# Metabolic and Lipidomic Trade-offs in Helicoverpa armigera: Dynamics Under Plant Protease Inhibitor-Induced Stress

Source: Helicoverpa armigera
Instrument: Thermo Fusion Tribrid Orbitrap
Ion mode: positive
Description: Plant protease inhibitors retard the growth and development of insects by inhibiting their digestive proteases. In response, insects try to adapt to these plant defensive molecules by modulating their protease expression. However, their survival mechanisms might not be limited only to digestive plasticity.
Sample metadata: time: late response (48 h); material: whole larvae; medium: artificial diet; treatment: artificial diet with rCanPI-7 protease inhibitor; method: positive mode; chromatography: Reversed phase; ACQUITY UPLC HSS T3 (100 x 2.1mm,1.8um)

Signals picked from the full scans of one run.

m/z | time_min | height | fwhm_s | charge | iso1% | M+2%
347.292 | 6.63 | 4.7e4 | 18 | - | - | -
498.901 | 6.66 | 8.0e4 | 75 | - | - | -
566.889 | 6.66 | 6.9e4 | 66 | - | - | -
654.332 | 6.66 | 5.1e4 | 14 | - | - | -
342.337 | 6.66 | 4.7e4 | 14 | - | - | -
334.310 | 6.66 | 4.2e4 | 34 | - | - | -
723.553 | 6.69 | 1.9e5 | 22 | 1 | 44 | -
351.326 | 6.69 | 1.5e5 | 14 | 1 | 22 | -
430.914 | 6.69 | 1.4e5 | 73 | - | - | -
293.247 | 6.69 | 9.3e4 | 72 | - | - | -
420.885 | 6.69 | 7.1e4 | 86 | - | - | -
226.951 | 6.72 | 7.3e4 | 99 | - | - | -
421.293 | 6.72 | 5.0e4 | 16 | - | - | -
549.319 | 6.78 | 2.6e5 | 46 | 1 | 36 | -
511.283 | 6.78 | 2.1e5 | 27 | 1 | 30 | -
579.271 | 6.78 | 1.3e5 | 15 | - | - | -
403.318 | 6.78 | 6.3e4 | 11 | - | - | -
565.293 | 6.78 | 6.0e4 | 18 | - | - | -
571.374 | 6.78 | 5.7e4 | 25 | 1 | 38 | -
715.246 | 6.78 | 5.1e4 | 16 | - | - | -
569.242 | 6.78 | 4.7e4 | 16 | - | - | -
432.359 | 6.78 | 4.2e4 | 20 | - | - | -
647.258 | 6.81 | 1.9e5 | 15 | 1 | 37 | -
381.336 | 6.81 | 1.6e5 | 15 | 1 | 24 | -
572.395 | 6.81 | 1.0e5 | 22 | 1 | 36 | -
685.465 | 6.81 | 7.9e4 | 16 | - | - | -
429.405 | 6.81 | 7.0e4 | 40 | - | - | -
422.303 | 6.81 | 6.8e4 | 40 | - | - | -
527.337 | 6.84 | 1.1e6 | 31 | 1 | 35 | -
471.308 | 6.84 | 2.9e5 | 13 | 1 | 24 | -
642.302 | 6.84 | 2.3e5 | 13 | 1 | 32 | -
671.486 | 6.84 | 1.8e5 | 16 | 1 | 40 | -
687.481 | 6.84 | 1.8e5 | 16 | 1 | 37 | -
904.530 | 6.84 | 8.8e4 | 17 | 1 | 46 | -
828.563 | 6.84 | 7.7e4 | 11 | 1 | 47 | -
547.243 | 6.84 | 4.7e4 | 11 | - | - | -
834.526 | 6.87 | 7.8e5 | 28 | 1 | 47 | -
415.342 | 6.87 | 6.4e5 | 13 | 1 | 28 | -
613.444 | 6.87 | 5.6e5 | 24 | 1 | 41 | -
852.537 | 6.87 | 5.6e5 | 15 | 1 | 51 | -
